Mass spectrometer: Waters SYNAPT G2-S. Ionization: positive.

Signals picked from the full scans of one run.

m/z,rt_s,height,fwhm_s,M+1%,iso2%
635.415,563,6.2e2,20,-,-
614.482,563,5.6e2,17,-,-
509.401,563,5.2e2,25,-,-
164.930,563,4.8e2,53,-,-
622.475,563,4.3e2,28,-,-
303.104,563,3.7e2,17,-,-
167.057,563,2.5e2,25,-,-
374.303,567,2.6e3,17,-,-
445.293,567,2.3e3,28,-,-
357.240,567,1.8e3,24,-,-
503.332,567,1.4e3,17,-,-
526.430,567,1.3e3,25,-,-
401.266,567,1.3e3,28,-,-
459.306,567,1.1e3,28,-,-
343.132,567,9.1e2,32,-,-
482.403,567,8.7e2,17,-,-
415.280,567,8.1e2,20,-,-
377.326,567,6.8e2,25,-,-
359.104,567,5.9e2,33,-,-
449.200,567,4.8e2,109,-,-
138.056,567,4.2e2,68,-,-
263.237,567,4.1e2,37,-,-
623.376,567,4.1e2,28,-,-
427.244,571,2.6e3,17,-,-
279.093,571,1.9e3,152,-,-
491.294,571,9.3e2,32,-,-
220.112,571,6.2e2,92,-,-
153.066,571,4.6e2,73,-,-
414.266,571,4.4e2,37,-,-
393.299,571,3.6e2,61,-,-
401.138,571,2.5e2,37,-,-
400.215,571,2.3e2,56,-,-
445.168,575,1.3e3,28,-,-
187.126,575,1.2e3,192,-,-
132.078,575,9.8e2,53,-,-
319.261,575,9.2e2,17,-,-
327.099,575,9.0e2,28,-,-
233.078,575,8.4e2,155,-,-
136.022,575,5.8e2,40,-,-
300.788,575,5.7e2,20,-,-
252.876,575,5.2e2,45,-,-
427.134,575,5.1e2,48,-,-
664.519,575,4.4e2,20,-,-
251.101,575,4.4e2,41,-,-
725.297,575,3.9e2,35,-,-
195.123,575,3.6e2,64,-,-
449.195,575,3.6e2,28,-,-
182.079,575,3.6e2,84,-,-
289.156,575,3.5e2,56,-,-
236.998,575,3.1e2,33,-,-
365.106,575,2.7e2,41,-,-
126.066,575,2.6e2,25,-,-
593.216,575,2.6e2,68,-,-
327.228,578,3.9e3,15,-,-
371.255,578,2.7e3,20,-,-
373.232,578,1.6e3,12,-,-
199.181,578,1.2e3,248,-,-
457.349,578,9.1e2,20,-,-
284.813,578,6.7e2,28,-,-
160.097,578,6.5e2,81,-,-
382.316,578,6.2e2,104,-,-
331.209,578,5.1e2,238,-,-
228.235,578,4.2e2,37,-,-
174.082,578,4.0e2,89,-,-
637.245,578,3.7e2,99,-,-
180.904,578,3.0e2,40,-,-
621.272,578,2.7e2,56,-,-
200.863,583,1.9e3,56,-,-
256.263,583,1.7e3,25,-,-
182.058,583,1.6e3,220,-,-
360.243,583,1.0e3,112,-,-
353.209,583,9.6e2,35,-,-
185.115,583,8.5e2,65,-,-
333.277,583,4.7e2,20,-,-
339.249,583,4.5e2,23,-,-
441.294,583,3.8e2,48,-,-
259.093,583,3.8e2,40,-,-
533.219,583,3.7e2,60,-,-
557.089,583,3.5e2,44,-,-
172.095,583,3.1e2,48,-,-
559.381,583,2.8e2,16,-,-
681.272,583,2.3e2,32,-,-
168.113,583,2.0e2,32,-,-
705.130,587,2.3e3,25,66,48
270.279,587,2.3e3,12,-,-
215.126,587,2.2e3,255,22,-
282.279,587,1.9e3,20,-,-
184.889,587,1.9e3,60,-,-
114.067,587,1.8e3,119,-,-
376.318,587,1.4e3,32,-,-
216.837,587,1.4e3,68,-,-
301.075,587,1.4e3,88,23,-
684.201,587,1.4e3,25,-,-
685.200,587,1.1e3,21,63,-
145.105,587,7.6e2,56,-,-
152.023,587,6.8e2,109,-,-
712.232,587,6.1e2,16,-,-
399.249,587,4.9e2,40,-,-
285.203,587,4.9e2,100,-,-
515.354,587,4.4e2,16,-,-
229.156,587,4.3e2,84,-,-
258.279,587,4.2e2,65,-,-
190.134,587,3.5e2,223,-,-
384.750,587,3.3e2,41,-,-
173.079,591,3.8e3,251,-,-
282.221,591,2.8e3,21,-,-
250.177,591,1.6e3,16,-,-
171.100,591,1.4e3,167,-,-
427.302,591,7.4e2,28,-,-
383.274,591,6.8e2,33,-,-
232.811,591,6.7e2,48,-,-
136.049,591,6.4e2,88,-,-
368.776,591,5.5e2,51,-,-
284.825,591,5.4e2,60,-,-
310.912,591,5.1e2,43,-,-
218.107,591,5.1e2,51,-,-
316.762,591,4.7e2,61,-,-
320.864,591,4.4e2,43,-,-
352.802,591,4.2e2,20,-,-
274.098,591,4.2e2,45,-,-
204.124,591,4.0e2,79,-,-
190.097,591,3.9e2,76,-,-
114.092,591,3.2e2,79,-,-
139.086,591,3.1e2,40,-,-
360.361,591,2.9e2,84,-,-
377.178,591,2.5e2,33,-,-
229.141,595,3.8e3,251,13,-
166.084,595,2.2e3,143,19,-
171.150,595,1.9e3,247,17,-
405.173,595,9.2e2,76,23,-
207.110,595,9.0e2,92,-,-
385.270,595,7.7e2,23,-,-
271.188,595,6.2e2,255,-,-
215.089,595,6.0e2,123,-,-
289.152,595,4.2e2,81,-,-
285.131,595,3.8e2,171,-,-
436.858,595,3.7e2,115,-,-
193.133,595,3.7e2,84,-,-
350.255,595,3.6e2,40,-,-
198.054,595,3.5e2,28,-,-
134.071,595,3.2e2,65,-,-
610.181,595,2.7e2,36,-,-
268.850,600,6.7e2,72,-,-
224.030,600,5.7e2,143,-,-
136.088,600,4.8e2,68,-,-
165.139,600,3.9e2,84,-,-
149.107,600,3.8e2,56,-,-
452.833,600,3.3e2,20,-,-
378.736,600,3.3e2,32,-,-
163.123,600,3.2e2,211,-,-
404.823,600,2.4e2,28,-,-
369.297,603,4.3e3,25,-,-
217.105,603,3.7e3,248,-,-
413.323,603,2.2e3,24,-,-
273.167,603,1.7e3,243,-,-
111.092,603,8.5e2,84,-,-
229.069,603,5.4e2,92,-,-
232.810,603,4.9e2,96,-,-
401.144,603,3.3e2,61,-,-
489.194,603,3.1e2,117,-,-
509.198,603,2.7e2,123,-,-
359.200,603,2.3e2,20,-,-
556.768,603,2.2e2,44,-,-
126.080,603,2.2e2,64,-,-
351.257,603,2.2e2,40,-,-
430.391,603,2.1e2,16,-,-
361.146,606,1.5e3,248,-,-
261.110,606,1.4e3,88,-,-
213.146,606,9.8e2,99,-,-
138.103,606,9.7e2,64,-,-
257.136,606,9.7e2,238,-,-
201.073,606,9.0e2,168,-,-
148.089,606,7.3e2,36,-,-
176.119,606,7.3e2,89,-,-
377.215,606,6.3e2,20,-,-
247.167,606,5.3e2,80,-,-
164.118,606,5.2e2,184,-,-
130.066,606,4.5e2,104,-,-
141.066,606,4.3e2,104,-,-
410.845,606,3.8e2,56,-,-
305.158,606,2.8e2,44,-,-
273.094,611,2.2e3,251,-,-
230.248,611,7.3e2,69,-,-
326.888,611,4.3e2,40,-,-
164.082,611,3.2e2,72,-,-
414.215,611,3.0e2,108,-,-
208.112,611,2.9e2,24,-,-
329.232,611,2.9e2,64,-,-
207.123,611,2.8e2,36,-,-
834.737,611,2.3e2,48,-,-
191.029,611,1.8e2,43,-,-
378.123,611,1.8e2,44,-,-
284.294,615,1.0e3,28,-,-
315.178,615,6.6e2,236,-,-
239.090,615,5.1e2,92,-,-
274.171,615,4.2e2,59,-,-
155.155,615,2.8e2,76,-,-
178.160,615,2.6e2,64,-,-
317.120,619,2.7e3,251,-,-
125.083,619,2.5e3,243,-,-
